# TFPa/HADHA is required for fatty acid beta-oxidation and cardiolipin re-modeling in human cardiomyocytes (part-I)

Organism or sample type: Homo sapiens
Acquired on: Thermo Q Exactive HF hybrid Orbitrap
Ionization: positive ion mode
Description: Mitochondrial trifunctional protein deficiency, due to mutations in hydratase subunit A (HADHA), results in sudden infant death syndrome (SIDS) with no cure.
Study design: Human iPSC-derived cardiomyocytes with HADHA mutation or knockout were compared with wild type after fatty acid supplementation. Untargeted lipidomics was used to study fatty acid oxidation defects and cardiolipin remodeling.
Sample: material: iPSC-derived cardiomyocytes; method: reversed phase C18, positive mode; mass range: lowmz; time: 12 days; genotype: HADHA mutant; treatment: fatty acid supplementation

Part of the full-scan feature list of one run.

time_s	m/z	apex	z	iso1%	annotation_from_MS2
695	243.211	4.5e6	1	21	C18H27+
695	386.378	3.5e6	1	27
695	1010.911	3.5e6	-	-	TG 62:5, C65H116O6 [M+NH4]+
695	147.117	3.4e6	-	-	C11H15+
695	1078.021	3.3e6	-	-
695	175.148	3.3e6	1	19	C13H19+
695	135.117	2.9e6	1	9
696	161.132	5.0e6	1	17	C12H17+
697	726.703	3.9e7	-	-
697	1076.014	1.0e7	1	92
697	864.838	6.0e6	1	59	C55H106O5 [M+NH4]+
697	369.380	4.8e6	-	-
697	1011.915	2.9e6	-	-
697	1036.926	2.7e6	1	85
700	149.023	3.6e7	1	9	C8H5O3+
701	131.162	3.3e6	-	-
702	150.027	3.3e6	1	4
704	301.141	1.2e7	-	-
704	149.023	4.1e7	1	9	C8H5O3+
707	986.911	8.5e6	1	70	TG 60:3, C63H116O6 [M+NH4]+
707	960.895	8.5e6	1	70	TG 58:2, C61H114O6 [M+NH4]+
707	934.880	3.7e6	1	62
707	131.162	3.6e6	-	-
708	149.023	4.4e7	-	-	C8H5O3+
709	150.027	3.7e6	-	-
709	163.133	3.1e6	-	-
714	149.023	5.8e7	-	-	C8H5O3+
714	413.266	3.4e6	-	-
716	369.352	5.4e6	1	32	C27H45+
718	988.927	6.3e6	1	64	TG 60:2, C63H118O6 [M+NH4]+
718	1014.942	4.0e6	1	78	TG 62:3, C65H120O6 [M+NH4]+
719	141.000	3.4e6	-	-
726	150.027	5.1e6	-	-
727	131.162	4.4e6	-	-
730	149.023	7.4e7	1	8	C8H5O3+
730	391.284	2.2e7	1	26
730	380.280	6.8e6	-	-	C22H38NO4+
730	492.405	3.1e6	-	-	C30H54NO4+
733	158.027	1.0e7	-	-
733	163.133	3.2e6	-	-
735	279.159	1.0e8	1	18
735	205.086	1.9e7	1	14	C12H13O3+
735	150.027	5.9e6	1	3
735	479.393	3.1e6	-	-
736	149.023	5.5e7	-	-	C8H5O3+
739	209.081	4.6e6	-	-
739	191.070	3.6e6	1	11	C11H11O3+
739	150.027	5.1e6	-	-
741	369.351	6.8e7	1	31	C27H45+
741	1045.005	2.0e7	1	79
741	478.389	9.0e6	-	-	C29H52NO4+
741	1027.978	4.5e6	1	79
741	1115.083	4.4e6	1	96
741	1049.960	3.5e6	1	86
741	659.634	3.4e6	1	46
742	131.162	5.2e6	-	-
744	141.000	3.4e6	-	-
745	366.264	1.7e7	1	23	C21H36NO4+
745	211.194	2.8e6	1	13
748	149.023	6.1e7	1	8	C8H5O3+
748	163.133	3.0e6	-	-
749	141.000	3.2e6	-	-
751	149.023	6.1e7	-	-	C8H5O3+
753	150.027	5.4e6	-	-
754	163.133	2.8e6	-	-
757	149.023	5.7e7	1	9	C8H5O3+
758	163.133	2.8e6	-	-
760	130.159	6.2e7	1	0	C8H20N+
760	131.162	5.5e6	1	5
760	228.105	3.5e6	1	9	C11H18NO2S+
761	301.141	1.3e7	1	18
762	226.952	4.8e6	1	4
762	186.058	2.9e7	1	7
765	163.133	3.0e6	-	-
